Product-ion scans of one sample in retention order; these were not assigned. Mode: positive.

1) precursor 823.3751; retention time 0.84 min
(407.1820, 2),(408.1833, 3),(409.1693, 32),(437.1921, 100),(438.1960, 5),
(439.1988, 3),(453.1645, 10),(454.1706, 6),(455.1671, 12),(823.3765, 73)

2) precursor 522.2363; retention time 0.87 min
(260.9909, 4),(279.1594, 3),(337.0218, 9),(385.1639, 3),(393.0848, 37),
(449.1476, 100),(460.1793, 3),(466.1748, 3),(505.2146, 13),(522.2394, 24)

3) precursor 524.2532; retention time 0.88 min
(331.1301, 11),(377.0896, 5),(387.1923, 8),(395.1007, 18),(433.1526, 8),
(451.1632, 100),(507.2232, 9),(524.2538, 18)

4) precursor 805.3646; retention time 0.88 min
(391.1731, 12),(437.1919, 100),(805.3651, 42)

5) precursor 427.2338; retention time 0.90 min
(59.0624, 21),(119.0889, 3),(133.0889, 1),(262.9794, 1),(262.9920, 1),
(283.1683, 1),(284.1677, 1),(284.1827, 1),(309.1648, 1),(324.3231, 1),
(344.9822, 1),(410.3094, 2),(410.3273, 4),(427.2353, 100)

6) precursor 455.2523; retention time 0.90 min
(59.0626, 45),(453.7128, 3),(455.2480, 100)

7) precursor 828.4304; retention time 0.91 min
(119.0862, 10),(263.1274, 14),(372.3088, 3),(397.2002, 79),(414.2250, 100),
(415.2085, 25),(432.2345, 14),(437.1870, 2),(438.1920, 3),(828.4308, 41)

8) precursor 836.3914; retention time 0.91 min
(119.0829, 1),(349.1037, 2),(405.1525, 10),(415.2151, 15),(420.1942, 2),
(421.1571, 2),(421.2038, 33),(421.9299, 1),(422.2095, 44),(423.1531, 3),
(432.2318, 3),(432.2533, 3),(435.1510, 1),(436.7924, 1),(437.1922, 48),
(438.1966, 46),(451.2069, 2),(453.1565, 4),(453.1761, 1),(453.1998, 1),
(454.1626, 4),(833.7222, 1),(836.3956, 100)

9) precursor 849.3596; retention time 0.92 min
(415.2098, 2),(416.2134, 4),(417.2172, 4),(435.1573, 100),(437.1938, 15),
(453.1676, 16),(849.3708, 27)

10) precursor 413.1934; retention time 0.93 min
(59.0643, 7),(79.0575, 4),(81.0305, 6),(88.0794, 2),(105.0664, 4),
(107.0859, 8),(111.0401, 5),(115.0561, 2),(115.0769, 5),(119.0816, 12),
(129.0539, 6),(133.0652, 100),(135.0793, 5),(151.0729, 8),(261.1155, 9),
(263.1113, 3),(263.1258, 16),(279.1219, 92),(301.1341, 3),(353.0237, 5),
(353.0489, 4),(360.2977, 8),(395.1771, 3),(395.1946, 6),(395.2974, 9),
(396.2310, 2),(396.3954, 4),(397.1938, 4)

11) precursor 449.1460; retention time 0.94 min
(59.0630, 2),(133.0636, 3),(163.0130, 2),(260.9902, 7),(315.0952, 3),
(337.0229, 36),(393.0874, 91),(414.2798, 2),(432.2360, 2),(449.1489, 100)

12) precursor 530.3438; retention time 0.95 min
(74.0981, 6),(88.1130, 9),(184.0708, 1),(409.1790, 3),(410.1792, 11),
(473.1491, 15),(474.1486, 69),(530.3434, 100)

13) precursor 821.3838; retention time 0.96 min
(407.1249, 3),(407.1808, 80),(423.1576, 7),(437.1921, 100),(453.1666, 30),
(543.1622, 2),(821.3833, 61)

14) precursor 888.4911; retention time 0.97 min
(119.0847, 14),(261.1124, 26),(263.1261, 28),(305.1649, 2),(323.1885, 4),
(397.1988, 11),(415.2154, 23),(432.2339, 14),(439.2470, 89),(453.1678, 3),
(456.2706, 6),(457.2575, 11),(473.1365, 3),(473.2570, 2),(474.2835, 100),
(492.3041, 4),(888.4897, 89)

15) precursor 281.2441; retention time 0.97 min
(57.0744, 2),(69.0734, 3),(81.0740, 2),(83.0490, 2),(95.0842, 3),
(105.0689, 7),(107.0834, 4),(109.1012, 2),(121.0278, 4),(122.0320, 4),
(133.0650, 49),(135.0808, 6),(137.1295, 2),(149.0233, 57),(150.0267, 78),
(151.0277, 100),(165.1551, 2),(179.1403, 2),(180.9756, 3),(198.0962, 3),
(205.0906, 4),(206.0908, 8),(207.0891, 15),(235.2401, 3),(239.1544, 3),
(245.2285, 6),(263.2343, 5),(281.2458, 25)

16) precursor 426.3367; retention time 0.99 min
(71.0870, 2),(88.1117, 14),(89.0614, 6),(119.0882, 4),(133.0847, 7),
(171.1773, 3),(177.1148, 7),(215.2005, 2),(259.2205, 3),(283.1633, 2),
(283.1764, 14),(409.3147, 69),(409.3497, 6),(426.3410, 100)

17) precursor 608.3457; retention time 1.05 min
(88.1133, 9),(102.1265, 14),(149.0241, 20),(152.1190, 4),(164.9554, 10),
(194.1197, 8),(205.0869, 19),(239.0730, 7),(279.1550, 15),(296.2577, 5),
(313.1419, 100),(330.1776, 16),(335.1096, 2),(425.2260, 4),(437.1799, 3),
(437.2008, 3),(451.1543, 4),(467.1577, 4),(535.2285, 5),(538.2736, 16),
(540.3070, 14),(548.2212, 6),(549.2217, 82),(573.2797, 5),(591.3575, 3)

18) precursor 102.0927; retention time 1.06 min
(60.0472, 100),(60.0839, 13),(102.0924, 77)

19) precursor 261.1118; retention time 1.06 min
(83.0529, 2),(83.0602, 1),(98.9766, 14),(99.9800, 5),(105.0681, 4),
(111.0378, 2),(111.0486, 5),(133.0654, 12),(140.0011, 1),(140.0116, 2),
(141.0028, 1),(151.0721, 2),(158.9954, 1),(159.9971, 4),(200.9636, 2),
(215.0850, 3),(243.1719, 9),(244.1526, 2),(261.1092, 100)

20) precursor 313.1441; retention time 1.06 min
(91.0541, 66),(145.0952, 3),(149.0219, 100),(205.0854, 29),(215.1453, 4),
(239.0656, 8),(313.1419, 50)

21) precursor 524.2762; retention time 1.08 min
(62.0647, 1),(169.1040, 1),(171.1139, 1),(331.1326, 6),(377.0863, 3),
(383.2583, 21),(387.1877, 1),(395.1013, 18),(433.1560, 2),(449.7438, 1),
(451.1624, 48),(481.2231, 1),(506.2639, 7),(507.2245, 7),(515.8385, 1),
(524.2692, 100)

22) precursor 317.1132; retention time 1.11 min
(57.0750, 1),(67.0594, 1),(69.0702, 1),(71.0876, 2),(81.0739, 1),
(83.0860, 1),(95.0867, 2),(97.1033, 2),(112.1232, 1),(121.1078, 1),
(141.1308, 2),(155.1477, 1),(156.1426, 2),(180.1443, 1),(236.2419, 2),
(246.2326, 4),(254.2539, 4),(256.9714, 4),(264.2406, 10),(281.2444, 2),
(281.2616, 2),(282.2524, 50),(299.2515, 2),(300.2632, 28),(317.1147, 100)

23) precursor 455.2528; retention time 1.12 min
(59.0629, 34),(263.1345, 1),(438.3466, 2),(455.2513, 100)

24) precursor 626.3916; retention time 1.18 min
(184.0734, 15),(550.3280, 7),(568.3381, 100),(626.3926, 14)

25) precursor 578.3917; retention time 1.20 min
(184.0730, 25),(502.3270, 6),(520.3379, 100),(566.3176, 5),(578.3915, 16)

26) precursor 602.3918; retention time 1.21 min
(184.0731, 15),(526.3270, 6),(544.3376, 100),(602.3906, 16)

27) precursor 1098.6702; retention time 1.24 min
(184.0699, 4),(483.2448, 3),(520.3341, 18),(542.3195, 22),(543.3273, 9),
(544.3380, 23),(545.3411, 8),(566.3204, 21),(567.3237, 11),(568.3398, 22),
(569.3380, 3),(590.3188, 19),(591.3162, 4),(606.3000, 4),(1039.6548, 12),
(1039.6935, 6),(1040.6777, 57),(1061.6609, 11),(1061.6942, 4),(1062.6266, 6),
(1062.6663, 5),(1063.6685, 44),(1064.6968, 9),(1085.6484, 56),(1086.6549, 35),
(1087.6687, 100),(1088.6702, 21),(1095.1282, 3)

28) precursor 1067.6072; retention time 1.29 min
(483.2491, 5),(507.2487, 2),(520.3394, 5),(521.3417, 4),(522.3411, 2),
(542.3205, 100),(544.3371, 3),(566.3156, 37),(590.3242, 4)

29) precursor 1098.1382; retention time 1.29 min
(520.3397, 7),(521.3469, 2),(542.3193, 13),(543.3232, 6),(544.3370, 12),
(545.3467, 4),(558.2942, 4),(566.3261, 14),(567.3207, 5),(568.3384, 12),
(569.3452, 3),(582.2881, 2),(590.3150, 6),(591.3336, 3),(606.2930, 2),
(1039.6694, 11),(1040.6770, 15),(1061.6536, 8),(1062.6600, 5),(1063.6736, 8),
(1064.6864, 2),(1085.6520, 21),(1086.6028, 3),(1086.6588, 15),(1087.6671, 18),
(1088.6665, 2),(1095.1530, 1),(1098.1356, 100)

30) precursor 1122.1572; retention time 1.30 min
(483.2491, 1),(520.3421, 3),(531.2448, 3),(542.3189, 12),(543.3281, 2),
(544.3386, 7),(558.3044, 2),(566.3191, 18),(567.3278, 5),(568.3383, 12),
(569.3480, 4),(582.3004, 2),(590.3212, 25),(591.3211, 9),(606.2925, 2),
(1063.6710, 10),(1064.6660, 21),(1085.6458, 7),(1085.6857, 3),(1086.6289, 2),
(1086.6689, 6),(1087.6417, 3),(1087.6677, 3),(1109.6521, 31),(1110.6633, 26),
(1111.6748, 13),(1118.5585, 2),(1122.1429, 100)

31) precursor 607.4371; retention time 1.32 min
(104.1078, 6),(184.0731, 11),(502.3309, 4),(520.3391, 100),(547.2162, 5),
(548.2223, 38)

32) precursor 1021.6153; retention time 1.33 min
(502.3333, 2),(520.3380, 100),(544.3372, 17),(1021.6231, 65)

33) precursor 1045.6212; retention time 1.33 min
(184.0719, 2),(502.3268, 2),(520.3381, 100),(544.3383, 55),(568.3347, 6),
(1045.6230, 78)

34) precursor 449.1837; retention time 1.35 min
(83.0492, 2),(117.0097, 8),(129.0102, 1),(147.0201, 6),(149.0340, 1),
(159.0167, 1),(165.0320, 2),(179.0435, 2),(210.9889, 1),(211.0507, 1),
(213.0099, 2),(215.0792, 1),(223.0592, 1),(224.0512, 2),(243.0175, 28),
(272.2085, 1),(297.1184, 1),(323.1724, 1),(336.1813, 1),(353.1970, 1),
(361.0956, 4),(371.1999, 2),(375.1184, 2),(376.1126, 3),(387.1455, 1),
(417.1643, 9),(432.1740, 19),(449.1857, 100)

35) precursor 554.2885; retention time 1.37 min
(104.1068, 4),(184.0721, 39),(367.1920, 2),(385.2659, 3),(413.2707, 36),
(479.1900, 3),(483.2465, 13),(496.3378, 100),(503.1885, 14),(507.2453, 17),
(536.3195, 3),(542.3189, 55),(543.3256, 5),(544.3259, 4),(544.3557, 2),
(545.3398, 2),(554.2925, 89)

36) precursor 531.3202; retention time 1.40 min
(104.1072, 9),(184.0724, 17),(337.2646, 2),(390.2765, 6),(472.2495, 3),
(479.1801, 3),(480.1953, 3),(483.2458, 33),(486.2829, 3),(496.3461, 6),
(502.3291, 11),(518.3227, 4),(519.3102, 3),(520.3343, 100),(521.3390, 13),
(531.3152, 50)

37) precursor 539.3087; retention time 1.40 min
(86.0975, 1),(104.1071, 6),(162.9458, 1),(184.0721, 2),(222.0080, 1),
(240.1023, 2),(313.2675, 1),(319.1914, 4),(337.2721, 1),(371.1808, 1),
(439.1701, 1),(443.2505, 1),(455.1573, 1),(455.1880, 4),(479.1799, 2),
(499.2092, 2),(502.2469, 1),(502.2693, 1),(502.3249, 10),(503.3373, 1),
(509.7806, 3),(510.2740, 1),(520.3257, 1),(520.3471, 1),(526.3348, 1),
(537.6040, 2),(539.3120, 100)

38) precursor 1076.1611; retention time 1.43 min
(483.2396, 2),(520.3365, 7),(521.3465, 2),(522.3403, 1),(542.3182, 12),
(543.3223, 5),(544.3220, 2),(544.3425, 4),(545.3365, 2),(558.2867, 1),
(566.3120, 4),(566.3345, 1),(567.3174, 3),(1039.6827, 7),(1040.6964, 2),
(1061.6284, 1),(1061.6719, 2),(1062.6506, 4),(1063.6327, 2),(1063.6810, 2),
(1064.6770, 5),(1065.5596, 3),(1065.6830, 2),(1066.5786, 1),(1066.6885, 2),
(1068.6200, 2),(1072.7030, 1),(1076.1522, 100)

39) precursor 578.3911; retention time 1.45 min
(104.1079, 2),(184.0729, 10),(502.3273, 7),(518.3221, 3),(520.3390, 100),
(578.3917, 15)

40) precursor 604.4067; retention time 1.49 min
(184.0732, 14),(528.3454, 5),(546.3542, 100),(604.4044, 18)

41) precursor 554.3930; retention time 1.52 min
(104.1078, 3),(184.0732, 19),(478.3280, 8),(496.3383, 100),(554.3920, 15)

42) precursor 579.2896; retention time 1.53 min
(104.1071, 6),(184.0733, 13),(221.0030, 2),(301.1410, 100),(314.2746, 2),
(460.2560, 7),(463.2813, 4),(478.3293, 4),(496.3423, 34),(502.3381, 3),
(503.3366, 6),(518.3391, 4),(519.3249, 37),(520.3439, 13),(521.3448, 92),
(526.8081, 2),(562.2651, 2)

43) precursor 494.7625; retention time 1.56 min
(117.0096, 26),(165.0272, 21),(166.0614, 10),(184.0750, 98),(229.0002, 60),
(313.2966, 42),(327.2001, 14),(435.1637, 100),(477.2053, 52),(477.2269, 52),
(478.2125, 35)

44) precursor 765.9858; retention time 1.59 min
(104.1073, 2),(459.2462, 21),(518.3189, 100),(519.3212, 8),(765.9807, 24)

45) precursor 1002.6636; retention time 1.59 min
(496.3366, 15),(497.3373, 2),(518.3229, 7),(991.6644, 64),(992.6631, 13),
(1002.6528, 100)

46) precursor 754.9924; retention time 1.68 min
(104.1072, 3),(184.0735, 5),(459.2482, 15),(478.3283, 5),(496.3398, 72),
(497.3434, 5),(518.3215, 100),(519.3239, 8),(754.9925, 17)

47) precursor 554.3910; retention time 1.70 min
(104.1075, 3),(184.0730, 13),(478.3289, 9),(496.3380, 100),(554.3920, 13)

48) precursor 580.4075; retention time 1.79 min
(104.1076, 3),(184.0730, 12),(504.3436, 8),(522.3536, 100),(580.4052, 15)

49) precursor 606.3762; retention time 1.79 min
(104.1089, 1),(147.0412, 1),(184.0727, 23),(409.2269, 1),(523.3642, 1),
(547.2258, 1),(548.3723, 11),(606.3727, 100)

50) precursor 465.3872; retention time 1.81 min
(59.0629, 13),(119.0849, 5),(131.0800, 3),(149.0480, 4),(186.9954, 5),
(197.0676, 6),(197.0789, 4),(205.1032, 3),(205.1557, 3),(208.1240, 3),
(220.1238, 24),(223.1514, 11),(225.0733, 6),(235.1480, 89),(237.1672, 26),
(259.0201, 4),(281.1130, 12),(301.1386, 10),(313.1391, 12),(331.1458, 51),
(343.1895, 5),(343.2183, 2),(344.0240, 2),(412.2990, 3),(448.0785, 3),
(448.3474, 5),(448.3817, 4),(465.3844, 100)

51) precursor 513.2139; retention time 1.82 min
(184.0701, 2),(186.0783, 2),(250.9848, 10),(457.1511, 100),(496.3907, 4),
(513.2115, 49)

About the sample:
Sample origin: Mus musculus
Study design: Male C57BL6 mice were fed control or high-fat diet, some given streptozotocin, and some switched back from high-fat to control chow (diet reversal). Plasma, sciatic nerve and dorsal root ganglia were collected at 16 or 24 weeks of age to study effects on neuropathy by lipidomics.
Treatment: high-fat diet
Strain: C57BL/6
Time: 16 weeks of age
Material: plasma
Data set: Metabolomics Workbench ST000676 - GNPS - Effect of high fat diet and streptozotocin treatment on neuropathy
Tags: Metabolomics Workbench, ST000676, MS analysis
